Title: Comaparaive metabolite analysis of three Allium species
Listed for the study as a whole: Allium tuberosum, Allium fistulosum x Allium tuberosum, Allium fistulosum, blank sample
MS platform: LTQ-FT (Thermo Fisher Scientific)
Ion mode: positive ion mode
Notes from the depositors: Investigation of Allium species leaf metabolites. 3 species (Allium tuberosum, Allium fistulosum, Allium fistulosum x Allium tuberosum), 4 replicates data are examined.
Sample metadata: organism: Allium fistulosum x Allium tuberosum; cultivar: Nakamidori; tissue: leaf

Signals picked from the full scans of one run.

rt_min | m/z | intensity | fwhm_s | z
13.06 | 389.111 | 1.5e4 | 25 | -
13.10 | 798.286 | 9.0e4 | 12 | -
13.10 | 418.093 | 4.4e4 | 6 | -
13.10 | 371.145 | 2.3e4 | 10 | -
13.13 | 249.206 | 3.4e4 | 35 | -
13.13 | 236.184 | 2.5e4 | 193 | -
13.13 | 480.156 | 1.6e4 | 25 | -
13.16 | 274.007 | 4.5e4 | 12 | -
13.20 | 142.097 | 1.8e4 | 14 | -
13.23 | 224.012 | 4.5e4 | 17 | -
13.23 | 195.087 | 2.5e4 | 10 | -
13.26 | 274.006 | 5.6e4 | 24 | -
13.32 | 334.149 | 3.5e4 | 19 | -
13.35 | 168.102 | 2.0e4 | 21 | -
13.38 | 206.048 | 7.2e4 | 7 | -
13.42 | 432.222 | 4.2e4 | 17 | -
13.44 | 206.048 | 1.1e5 | 9 | -
13.44 | 168.102 | 2.7e4 | 13 | -
13.44 | 142.097 | 2.3e4 | 5 | -
13.44 | 576.082 | 1.9e4 | 9 | -
13.44 | 611.167 | 1.7e4 | 19 | -
13.48 | 209.128 | 2.3e4 | 21 | -
13.48 | 269.809 | 1.6e4 | 20 | -
13.50 | 373.142 | 5.7e4 | 11 | -
13.50 | 346.999 | 4.7e4 | 17 | -
13.50 | 814.320 | 3.8e4 | 15 | -
13.50 | 465.008 | 3.6e4 | 11 | -
13.50 | 300.994 | 3.5e4 | 15 | -
13.50 | 810.397 | 3.4e4 | 9 | -
13.54 | 342.020 | 3.2e4 | 17 | -
13.54 | 818.911 | 1.6e4 | 24 | -
13.63 | 195.088 | 2.7e4 | 28 | -
13.66 | 310.185 | 3.4e4 | 5 | -
13.66 | 200.562 | 2.4e4 | 9 | -
13.66 | 359.752 | 1.5e4 | 24 | -
13.69 | 265.128 | 5.9e4 | 9 | -
13.69 | 224.012 | 4.0e4 | 38 | -
13.69 | 810.433 | 2.1e4 | 17 | -
13.69 | 363.061 | 1.8e4 | 7 | -
13.72 | 334.149 | 6.6e4 | 7 | -
13.72 | 282.157 | 2.2e4 | 7 | -
13.72 | 1103.702 | 1.6e4 | 17 | -
13.72 | 359.748 | 1.5e4 | 47 | -
13.75 | 223.075 | 1.6e4 | 10 | -
13.78 | 346.999 | 5.4e4 | 9 | -
13.78 | 300.994 | 4.2e4 | 10 | -
13.78 | 450.233 | 2.1e4 | 7 | -
13.81 | 373.142 | 1.1e5 | 7 | -
13.81 | 168.102 | 6.7e4 | 5 | -
13.81 | 209.128 | 6.6e4 | 10 | -
13.84 | 381.035 | 1.6e4 | 42 | -
13.86 | 420.222 | 4.5e4 | 7 | -
13.86 | 195.088 | 2.6e4 | 28 | -
13.86 | 306.999 | 1.6e4 | 45 | -
13.89 | 270.155 | 6.0e4 | 8 | -
13.89 | 253.128 | 5.1e4 | 10 | -
13.89 | 537.149 | 3.1e4 | 95 | -
13.92 | 274.006 | 5.8e4 | 26 | -
13.92 | 469.353 | 4.3e4 | 158 | -
13.95 | 423.101 | 2.9e4 | 9 | -
13.95 | 198.185 | 1.5e4 | 17 | -
13.98 | 235.181 | 1.1e5 | 7 | -
13.98 | 224.012 | 5.5e4 | 22 | -
13.98 | 274.007 | 5.4e4 | 10 | -
13.98 | 284.062 | 2.2e4 | 22 | -
13.98 | 294.264 | 2.2e4 | 120 | -
14.01 | 423.100 | 4.0e4 | 14 | -
14.03 | 811.917 | 4.0e4 | 145 | -
14.06 | 286.128 | 3.4e4 | 7 | -
14.06 | 306.999 | 2.0e4 | 12 | -
14.06 | 396.083 | 1.6e4 | 8 | -
14.06 | 396.079 | 1.6e4 | 10 | -
14.09 | 224.012 | 4.6e4 | 10 | -
14.12 | 274.006 | 5.2e4 | 10 | -
14.17 | 470.356 | 1.5e4 | 106 | -
14.17 | 198.185 | 1.5e4 | 47 | -
14.20 | 274.006 | 5.3e4 | 42 | -
14.20 | 266.232 | 3.4e4 | 27 | -
14.26 | 397.092 | 3.6e4 | 8 | -
14.28 | 249.206 | 3.2e4 | 38 | -
14.28 | 227.983 | 1.5e4 | 42 | -
14.34 | 344.083 | 9.6e4 | 23 | -
14.37 | 394.127 | 6.6e4 | 10 | -
14.37 | 812.419 | 1.5e4 | 57 | -
14.39 | 224.012 | 5.9e4 | 20 | -
14.45 | 224.012 | 4.3e4 | 7 | -
14.45 | 610.294 | 1.6e4 | 15 | -
14.48 | 249.206 | 3.2e4 | 29 | -
14.51 | 142.097 | 2.8e4 | 87 | -
14.54 | 382.170 | 3.1e4 | 16 | -
14.54 | 266.232 | 3.0e4 | 34 | -
14.54 | 195.088 | 2.0e4 | 22 | -
14.57 | 810.373 | 4.0e4 | 247 | -
14.57 | 417.126 | 3.4e4 | 11 | -
14.57 | 539.610 | 1.5e4 | 26 | -
14.60 | 274.007 | 5.0e4 | 5 | -
14.63 | 207.113 | 6.2e4 | 7 | -
14.63 | 480.157 | 1.9e4 | 41 | -
14.63 | 224.186 | 1.5e4 | 17 | -
14.66 | 166.086 | 8.6e4 | 7 | -
14.68 | 224.012 | 5.1e4 | 25 | -
14.68 | 390.048 | 2.2e4 | 18 | -
14.71 | 195.087 | 2.4e4 | 20 | -
14.77 | 306.999 | 2.2e4 | 39 | -
14.82 | 810.875 | 3.2e4 | 95 | -
14.82 | 811.376 | 1.5e4 | 43 | -
14.85 | 609.258 | 3.4e4 | 212 | -
14.88 | 414.284 | 5.0e4 | 12 | -
14.88 | 628.194 | 1.7e4 | 49 | -
14.91 | 378.025 | 1.6e4 | 78 | -
14.93 | 207.115 | 5.5e4 | 8 | -
14.96 | 611.167 | 1.5e4 | 74 | -
15.02 | 396.089 | 1.8e4 | 14 | -
15.08 | 935.266 | 3.4e4 | 14 | 1
15.08 | 463.130 | 2.2e4 | 139 | -
15.08 | 227.983 | 1.7e4 | 45 | -
15.11 | 195.088 | 2.4e4 | 19 | -
15.14 | 480.157 | 1.9e4 | 37 | -
15.17 | 494.085 | 3.2e4 | 10 | -
15.19 | 251.061 | 2.2e4 | 15 | -
15.19 | 610.294 | 1.7e4 | 36 | -
15.22 | 142.097 | 3.2e4 | 41 | -
15.22 | 810.433 | 2.4e4 | 10 | -
15.22 | 501.114 | 1.6e4 | 6 | -
15.22 | 208.062 | 1.6e4 | 14 | -
15.24 | 296.170 | 7.6e4 | 9 | -
15.24 | 355.077 | 3.6e4 | 12 | -
15.24 | 250.128 | 3.5e4 | 12 | -
15.24 | 236.184 | 3.1e4 | 69 | -
15.24 | 324.201 | 2.2e4 | 10 | -
15.24 | 810.447 | 1.7e4 | 26 | -
15.27 | 220.118 | 5.9e4 | 16 | -
15.27 | 573.189 | 5.8e4 | 9 | -
15.27 | 810.399 | 4.1e4 | 17 | -
15.27 | 376.106 | 3.5e4 | 9 | -
15.27 | 391.284 | 2.8e4 | 21 | -
15.29 | 810.934 | 2.6e4 | 40 | -
15.32 | 818.412 | 1.9e4 | 17 | -
15.34 | 224.012 | 6.2e4 | 24 | -
15.34 | 811.918 | 4.4e4 | 52 | -
15.34 | 376.031 | 1.6e4 | 38 | -
15.39 | 720.267 | 1.9e4 | 10 | -
15.42 | 292.048 | 3.8e4 | 24 | -
15.42 | 709.145 | 2.9e4 | 6 | -
15.42 | 1495.686 | 2.0e4 | 28 | -
15.42 | 470.357 | 1.8e4 | 26 | -
15.44 | 152.020 | 7.0e4 | 7 | -
15.44 | 203.139 | 5.4e4 | 9 | -
15.60 | 195.088 | 2.6e4 | 78 | -
15.60 | 309.075 | 1.6e4 | 9 | -
15.63 | 434.582 | 8.9e4 | 7 | -
15.63 | 935.268 | 6.2e4 | 9 | -
15.63 | 789.208 | 4.2e4 | 9 | -
15.63 | 537.149 | 3.6e4 | 13 | -
15.63 | 274.007 | 3.6e4 | 25 | -
15.63 | 810.433 | 2.8e4 | 36 | -
15.63 | 142.097 | 2.8e4 | 10 | -
15.66 | 435.085 | 7.9e4 | 7 | -
15.66 | 224.012 | 5.1e4 | 28 | -
15.66 | 294.264 | 2.2e4 | 73 | -
15.69 | 249.206 | 4.4e4 | 101 | -
15.69 | 1186.744 | 3.5e4 | 12 | -
15.69 | 826.127 | 3.0e4 | 16 | -
15.69 | 376.042 | 2.5e4 | 64 | -
15.69 | 628.195 | 2.4e4 | 55 | -
15.69 | 227.983 | 2.1e4 | 93 | -
15.69 | 267.134 | 1.8e4 | 10 | -
15.71 | 1185.779 | 5.1e4 | 12 | -
15.71 | 872.133 | 4.7e4 | 16 | -
15.71 | 799.177 | 3.8e4 | 10 | 2
15.71 | 843.180 | 1.6e4 | 9 | -
15.74 | 773.149 | 1.2e5 | 16 | 1
15.74 | 873.140 | 6.5e4 | 21 | 1
15.74 | 224.012 | 4.1e4 | 5 | -
15.74 | 142.098 | 4.0e4 | 18 | -
15.74 | 922.282 | 3.5e4 | 14 | -
15.74 | 1159.321 | 3.3e4 | 9 | 2
15.74 | 773.131 | 3.3e4 | 16 | -
15.74 | 1186.820 | 2.2e4 | 9 | -
15.74 | 1147.087 | 1.9e4 | 9 | -
15.74 | 773.104 | 1.8e4 | 14 | -
15.74 | 773.093 | 1.6e4 | 12 | -
15.77 | 800.141 | 3.3e4 | 14 | -
15.77 | 792.189 | 3.0e4 | 10 | 2
15.77 | 1186.240 | 2.7e4 | 12 | -
15.77 | 919.177 | 2.1e4 | 15 | -
15.77 | 1495.688 | 1.9e4 | 48 | -
15.77 | 198.185 | 1.6e4 | 22 | -
15.77 | 611.168 | 1.6e4 | 46 | -
15.77 | 773.283 | 1.6e4 | 10 | -
15.80 | 455.097 | 6.4e4 | 16 | 2
15.80 | 1259.308 | 6.2e4 | 12 | 2
15.80 | 266.233 | 5.0e4 | 51 | -
15.80 | 773.268 | 4.2e4 | 16 | 1
15.80 | 1232.351 | 3.7e4 | 9 | 2
15.80 | 236.184 | 3.6e4 | 25 | -
15.80 | 1188.286 | 3.0e4 | 10 | -
15.80 | 920.234 | 2.8e4 | 12 | -
15.80 | 376.032 | 2.2e4 | 23 | -
15.80 | 611.163 | 2.1e4 | 10 | -
